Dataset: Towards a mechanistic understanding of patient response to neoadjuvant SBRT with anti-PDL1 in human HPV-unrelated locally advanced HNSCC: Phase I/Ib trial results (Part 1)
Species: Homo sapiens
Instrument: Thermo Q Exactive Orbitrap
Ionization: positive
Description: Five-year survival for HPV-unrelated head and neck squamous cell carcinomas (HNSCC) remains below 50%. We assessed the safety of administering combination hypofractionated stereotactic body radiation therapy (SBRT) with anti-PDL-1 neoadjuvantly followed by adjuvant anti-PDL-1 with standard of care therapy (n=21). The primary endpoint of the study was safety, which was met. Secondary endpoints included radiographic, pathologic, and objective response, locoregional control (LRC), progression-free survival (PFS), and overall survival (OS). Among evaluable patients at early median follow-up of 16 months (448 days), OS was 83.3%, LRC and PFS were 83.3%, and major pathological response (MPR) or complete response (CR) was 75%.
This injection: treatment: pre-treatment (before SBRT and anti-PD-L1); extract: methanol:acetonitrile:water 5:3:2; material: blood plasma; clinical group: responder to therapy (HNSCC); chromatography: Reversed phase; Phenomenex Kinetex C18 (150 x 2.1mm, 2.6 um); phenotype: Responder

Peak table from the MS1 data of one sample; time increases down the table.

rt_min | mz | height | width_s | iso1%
0.33 | 71.050 | 2.1e4 | 9 | -
0.33 | 138.091 | 2.8e4 | 26 | -
0.33 | 138.995 | 2.4e4 | 11 | -
0.33 | 197.117 | 2.4e4 | 2 | -
0.33 | 201.148 | 2.4e4 | 20 | -
0.33 | 187.071 | 2.2e4 | 10 | -
0.33 | 116.972 | 2.0e4 | 3 | -
0.35 | 81.034 | 1.6e4 | 3 | -
0.36 | 182.058 | 2.0e4 | 7 | -
0.36 | 90.508 | 1.9e4 | 4 | -
0.36 | 133.101 | 2.3e4 | 16 | -
0.36 | 162.112 | 2.2e4 | 5 | -
0.37 | 213.148 | 2.1e4 | 5 | -
0.38 | 73.029 | 1.9e4 | 8 | -
0.39 | 160.060 | 2.0e4 | 4 | -
0.39 | 108.081 | 1.8e4 | 3 | -
0.40 | 109.065 | 2.4e4 | 7 | -
0.40 | 130.077 | 2.1e4 | 7 | -
0.40 | 69.071 | 2.0e4 | 6 | -
0.40 | 190.993 | 1.9e4 | 5 | -
0.40 | 129.979 | 1.9e4 | 2 | -
0.42 | 71.030 | 2.8e4 | 18 | -
0.42 | 98.014 | 2.0e4 | 3 | -
0.42 | 146.060 | 1.8e4 | 3 | -
0.43 | 281.247 | 2.1e4 | 4 | -
0.43 | 215.164 | 2.0e4 | 8 | -
0.43 | 150.055 | 2.0e4 | 2 | -
0.43 | 190.107 | 1.8e4 | 2 | -
0.44 | 120.081 | 2.1e4 | 2 | -
0.44 | 169.097 | 1.6e4 | 4 | -
0.45 | 188.128 | 2.6e4 | 22 | -
0.45 | 357.066 | 2.4e4 | 6 | -
0.45 | 269.107 | 2.0e4 | 4 | -
0.45 | 116.972 | 1.9e4 | 4 | -
0.46 | 406.138 | 2.1e4 | 6 | -
0.47 | 174.957 | 2.1e4 | 3 | -
0.48 | 137.071 | 3.0e4 | 22 | -
0.48 | 189.959 | 2.9e4 | 12 | -
0.48 | 225.185 | 2.6e4 | 26 | -
0.48 | 142.939 | 2.6e4 | 14 | -
